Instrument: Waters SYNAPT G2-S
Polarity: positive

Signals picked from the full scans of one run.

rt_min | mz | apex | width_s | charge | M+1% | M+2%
8.20 | 345.264 | 3.8e2 | 4 | - | - | -
8.22 | 495.352 | 5.9e3 | 5 | 1 | 18 | -
8.22 | 539.378 | 4.6e3 | 5 | 1 | 32 | 4
8.22 | 372.347 | 4.5e3 | 5 | - | - | -
8.22 | 533.308 | 3.9e3 | 4 | 1 | 24 | 13
8.22 | 583.404 | 2.9e3 | 7 | 1 | 27 | -
8.22 | 512.378 | 2.8e3 | 9 | 1 | 37 | 8
8.22 | 577.334 | 2.8e3 | 5 | 1 | 24 | -
8.22 | 621.360 | 2.5e3 | 5 | 1 | 24 | 13
8.22 | 605.386 | 2.4e3 | 6 | 1 | 29 | -
8.22 | 627.430 | 1.5e3 | 7 | 1 | 29 | -
8.22 | 649.411 | 9.7e2 | 5 | 1 | 21 | -
8.22 | 578.335 | 7.5e2 | 5 | - | - | -
8.22 | 277.214 | 5.5e2 | 12 | - | - | -
8.22 | 194.117 | 3.9e2 | 15 | - | - | -
8.22 | 445.263 | 3.3e2 | 7 | - | - | -
8.22 | 978.385 | 3.2e2 | 8 | - | - | -
8.22 | 650.423 | 3.1e2 | 8 | - | - | -
8.23 | 561.360 | 5.1e3 | 5 | 1 | 24 | -
8.23 | 555.291 | 4.1e2 | 17 | - | - | -
8.23 | 537.283 | 3.0e2 | 9 | - | - | -
8.25 | 304.299 | 2.1e3 | 4 | 1 | 23 | -
8.25 | 962.410 | 5.6e2 | 4 | 1 | 50 | -
8.25 | 255.231 | 4.9e2 | 5 | - | - | -
8.27 | 301.141 | 5.9e3 | 5 | - | - | -
8.27 | 428.372 | 9.6e2 | 7 | 1 | 31 | -
8.27 | 489.289 | 3.1e2 | 11 | - | - | -
8.30 | 320.254 | 4.5e2 | 3 | - | - | -
8.30 | 283.311 | 4.3e2 | 3 | - | - | -
8.32 | 555.295 | 3.1e2 | 11 | - | - | -
8.34 | 416.373 | 2.0e3 | 5 | 1 | 25 | -
8.34 | 556.441 | 3.8e2 | 6 | - | - | -
8.36 | 378.261 | 8.1e2 | 4 | - | - | -
8.36 | 279.232 | 3.4e2 | 6 | - | - | -
8.38 | 369.384 | 1.3e3 | 3 | - | - | -
8.38 | 810.427 | 3.4e2 | 34 | - | - | -
8.38 | 258.276 | 3.2e2 | 28 | - | - | -
8.38 | 240.268 | 3.1e2 | 13 | - | - | -
8.40 | 314.341 | 4.7e2 | 6 | - | - | -
8.42 | 614.447 | 2.7e3 | 4 | 1 | 35 | -
8.42 | 358.365 | 4.2e2 | 10 | - | - | -
8.43 | 540.374 | 4.1e2 | 6 | - | - | -
8.43 | 539.382 | 3.9e2 | 14 | - | - | -
8.43 | 584.401 | 3.8e2 | 6 | - | - | -
8.45 | 227.201 | 4.9e3 | 4 | 1 | 16 | -
8.45 | 355.245 | 2.1e3 | 3 | - | - | -
8.45 | 482.369 | 2.1e3 | 5 | - | - | -
8.45 | 526.393 | 1.6e3 | 3 | - | - | -
8.45 | 508.377 | 1.5e3 | 6 | - | - | -
8.45 | 399.271 | 6.4e2 | 4 | - | - | -
8.45 | 509.373 | 5.9e2 | 6 | - | - | -
8.45 | 415.247 | 4.9e2 | 4 | - | - | -
8.45 | 644.495 | 3.2e2 | 7 | - | - | -
8.47 | 597.084 | 3.6e3 | 3 | - | - | -
8.47 | 613.058 | 2.9e3 | 3 | - | - | -
8.47 | 283.225 | 2.1e3 | 4 | - | - | -
8.47 | 766.533 | 6.7e2 | 5 | - | - | -
8.47 | 688.475 | 6.2e2 | 6 | - | - | -
8.47 | 556.441 | 5.7e2 | 5 | 1 | 47 | -
8.47 | 600.466 | 4.3e2 | 8 | - | - | -
8.47 | 311.218 | 3.7e2 | 4 | - | - | -
8.47 | 151.097 | 3.2e2 | 6 | - | - | -
8.48 | 678.478 | 2.0e3 | 4 | - | - | -
8.48 | 268.299 | 1.8e3 | 3 | - | - | -
8.48 | 722.505 | 1.2e3 | 4 | 1 | 62 | -
8.48 | 686.467 | 7.0e2 | 4 | - | - | -
8.48 | 297.242 | 4.3e2 | 8 | - | - | -
8.48 | 454.373 | 3.6e2 | 3 | - | - | -
8.48 | 730.490 | 3.6e2 | 6 | - | - | -
8.48 | 416.374 | 3.4e2 | 6 | - | - | -
8.48 | 372.348 | 2.9e2 | 4 | - | - | -
8.50 | 634.451 | 2.9e3 | 4 | 1 | 30 | -
8.50 | 313.214 | 1.7e3 | 5 | 1 | 11 | -
8.52 | 590.425 | 3.4e3 | 4 | 1 | 32 | -
8.52 | 546.400 | 3.1e3 | 4 | 1 | 38 | -
8.52 | 311.294 | 1.2e3 | 3 | 1 | 23 | -
8.52 | 329.188 | 7.1e2 | 4 | - | - | -
8.52 | 598.415 | 4.4e2 | 5 | - | - | -
8.52 | 215.126 | 3.7e2 | 12 | - | - | -
8.52 | 642.436 | 3.6e2 | 6 | - | - | -
8.52 | 291.229 | 3.5e2 | 10 | - | - | -
8.54 | 502.373 | 2.8e3 | 4 | - | - | -
8.54 | 331.223 | 2.2e3 | 4 | 1 | 20 | -
8.54 | 375.251 | 1.4e3 | 4 | 1 | 21 | -
8.54 | 441.321 | 1.1e3 | 3 | - | - | -
8.54 | 397.294 | 8.5e2 | 5 | - | - | -
8.54 | 485.351 | 5.5e2 | 11 | - | - | -
8.54 | 271.155 | 5.4e2 | 4 | - | - | -
8.54 | 227.127 | 4.6e2 | 6 | - | - | -
8.54 | 347.198 | 4.6e2 | 4 | - | - | -
8.54 | 489.285 | 3.3e2 | 3 | - | - | -
8.55 | 458.347 | 1.0e3 | 4 | - | - | -
8.55 | 391.225 | 5.8e2 | 7 | - | - | -
8.55 | 624.442 | 4.0e2 | 8 | 2 | 66 | -
8.57 | 566.381 | 3.6e3 | 5 | 1 | 25 | -
8.57 | 369.348 | 6.9e2 | 8 | - | - | -
8.57 | 646.458 | 4.5e2 | 14 | - | - | -
8.57 | 595.420 | 4.0e2 | 6 | - | - | -
8.57 | 602.427 | 3.9e2 | 6 | - | - | -
8.57 | 601.440 | 3.4e2 | 14 | - | - | -
8.59 | 428.373 | 9.2e2 | 5 | 1 | 37 | -
8.59 | 573.401 | 4.4e2 | 4 | - | - | -
8.59 | 732.515 | 4.1e2 | 16 | - | - | -
8.59 | 401.233 | 4.0e2 | 12 | 1 | 36 | -
8.60 | 400.379 | 2.5e3 | 4 | - | - | -
8.60 | 309.203 | 1.3e3 | 6 | - | - | -
8.60 | 379.224 | 6.6e2 | 8 | - | - | -
8.60 | 551.346 | 5.0e2 | 7 | - | - | -
8.60 | 558.402 | 4.3e2 | 18 | - | - | -
8.60 | 796.408 | 3.6e2 | 11 | - | - | -
8.60 | 690.488 | 3.2e2 | 7 | - | - | -
8.60 | 536.388 | 3.1e2 | 21 | - | - | -
8.63 | 363.250 | 1.1e3 | 6 | 1 | 27 | -
8.63 | 793.589 | 9.3e2 | 14 | - | - | -
8.63 | 366.239 | 8.3e2 | 7 | - | - | -
8.63 | 544.453 | 3.4e2 | 5 | - | - | -
8.63 | 429.237 | 3.0e2 | 8 | - | - | -
8.65 | 592.395 | 5.9e2 | 6 | - | - | -
8.65 | 565.387 | 4.7e2 | 11 | - | - | -
8.65 | 580.415 | 4.0e2 | 13 | - | - | -
8.65 | 315.229 | 3.6e2 | 10 | - | - | -
8.65 | 602.930 | 2.9e2 | 12 | - | - | -
8.67 | 297.240 | 2.5e3 | 5 | - | - | -
8.67 | 820.599 | 1.1e3 | 3 | - | - | -
8.68 | 776.571 | 1.1e3 | 5 | - | - | -
8.68 | 383.363 | 8.0e2 | 3 | - | - | -
8.68 | 444.404 | 7.4e2 | 3 | - | - | -
8.70 | 732.545 | 2.0e3 | 5 | 1 | 32 | -
8.70 | 702.537 | 1.1e3 | 13 | - | - | -
8.70 | 228.233 | 6.7e2 | 6 | - | - | -
8.70 | 514.378 | 3.3e2 | 9 | - | - | -
8.70 | 669.511 | 2.9e2 | 8 | - | - | -
8.72 | 644.494 | 5.0e3 | 3 | 1 | 18 | -
8.72 | 688.520 | 2.7e3 | 3 | 1 | 34 | -
8.72 | 305.245 | 5.6e2 | 19 | - | - | -
8.72 | 614.440 | 3.0e2 | 6 | - | - | -
8.74 | 776.530 | 3.6e2 | 9 | - | - | -
8.74 | 465.372 | 3.2e2 | 9 | - | - | -
8.74 | 598.628 | 3.0e2 | 19 | - | - | -
8.74 | 583.405 | 2.9e2 | 16 | - | - | -
8.75 | 672.525 | 1.4e3 | 4 | 1 | 44 | -
8.75 | 737.263 | 9.9e2 | 6 | - | - | -
8.75 | 466.338 | 8.6e2 | 3 | - | - | -
8.75 | 496.393 | 7.1e2 | 6 | - | - | -
8.75 | 571.460 | 6.5e2 | 12 | - | - | -
8.77 | 451.362 | 5.5e3 | 4 | 1 | 26 | -
8.77 | 283.175 | 3.0e2 | 7 | - | - | -
8.79 | 341.266 | 4.1e3 | 3 | - | - | -
8.79 | 319.284 | 3.3e3 | 4 | - | - | -
8.79 | 151.097 | 2.1e3 | 4 | - | - | -
8.79 | 357.240 | 2.1e3 | 4 | - | - | -
8.79 | 133.086 | 1.4e3 | 4 | - | - | -
8.79 | 195.123 | 1.4e3 | 5 | - | - | -
8.79 | 177.112 | 5.2e2 | 6 | - | - | -
8.79 | 194.118 | 4.6e2 | 5 | - | - | -
8.79 | 393.240 | 3.6e2 | 17 | - | - | -
8.79 | 215.125 | 3.6e2 | 4 | - | - | -
8.80 | 746.557 | 6.6e2 | 14 | - | - | -
8.80 | 430.388 | 4.2e2 | 41 | - | - | -
8.80 | 659.505 | 3.4e2 | 13 | - | - | -
8.80 | 790.596 | 3.1e2 | 8 | - | - | -
8.82 | 388.393 | 6.0e3 | 8 | 1 | 28 | -
8.82 | 615.484 | 6.1e2 | 12 | - | - | -
8.82 | 886.605 | 3.8e2 | 7 | - | - | -
8.82 | 601.440 | 3.2e2 | 12 | - | - | -
8.84 | 930.632 | 3.0e2 | 6 | - | - | -
8.86 | 367.245 | 1.0e3 | 6 | - | - | -
8.86 | 442.314 | 6.9e2 | 5 | - | - | -
8.86 | 842.588 | 4.4e2 | 6 | - | - | -
8.86 | 550.391 | 3.5e2 | 5 | - | - | -
8.86 | 584.486 | 3.2e2 | 5 | - | - | -
8.86 | 377.266 | 2.9e2 | 11 | - | - | -
8.87 | 427.245 | 1.1e3 | 6 | - | - | -
8.87 | 443.219 | 6.1e2 | 5 | - | - | -
8.87 | 371.255 | 3.2e2 | 6 | - | - | -
8.90 | 397.378 | 2.0e3 | 5 | - | - | -
8.90 | 429.260 | 8.8e2 | 8 | - | - | -
8.90 | 908.697 | 7.8e2 | 6 | - | - | -
8.90 | 798.557 | 6.2e2 | 9 | - | - | -
8.90 | 425.409 | 4.5e2 | 10 | - | - | -
8.90 | 325.214 | 3.8e2 | 7 | - | - | -
8.90 | 414.270 | 3.0e2 | 10 | - | - | -
8.92 | 730.565 | 1.6e3 | 5 | 1 | 35 | -
8.92 | 556.406 | 8.6e2 | 9 | - | - | -
8.92 | 710.500 | 4.3e2 | 6 | - | - | -
8.92 | 754.534 | 3.8e2 | 8 | - | - | -
8.92 | 838.669 | 3.4e2 | 8 | - | - | -
8.92 | 492.362 | 3.0e2 | 7 | - | - | -
8.94 | 340.394 | 1.4e3 | 4 | 1 | 26 | -
8.94 | 161.059 | 1.3e3 | 4 | - | - | -
8.94 | 327.229 | 7.7e2 | 9 | - | - | -
8.94 | 133.064 | 5.8e2 | 6 | - | - | -
8.94 | 812.570 | 4.4e2 | 8 | - | - | -
8.94 | 666.478 | 4.3e2 | 6 | - | - | -
8.94 | 733.510 | 3.7e2 | 26 | - | - | -
8.95 | 790.589 | 1.2e3 | 4 | 1 | 33 | -
8.95 | 724.518 | 8.4e2 | 9 | 1 | 46 | -
8.95 | 510.394 | 8.4e2 | 5 | - | - | -
8.95 | 834.618 | 7.0e2 | 8 | - | - | -
8.95 | 768.542 | 6.2e2 | 10 | 1 | 58 | -
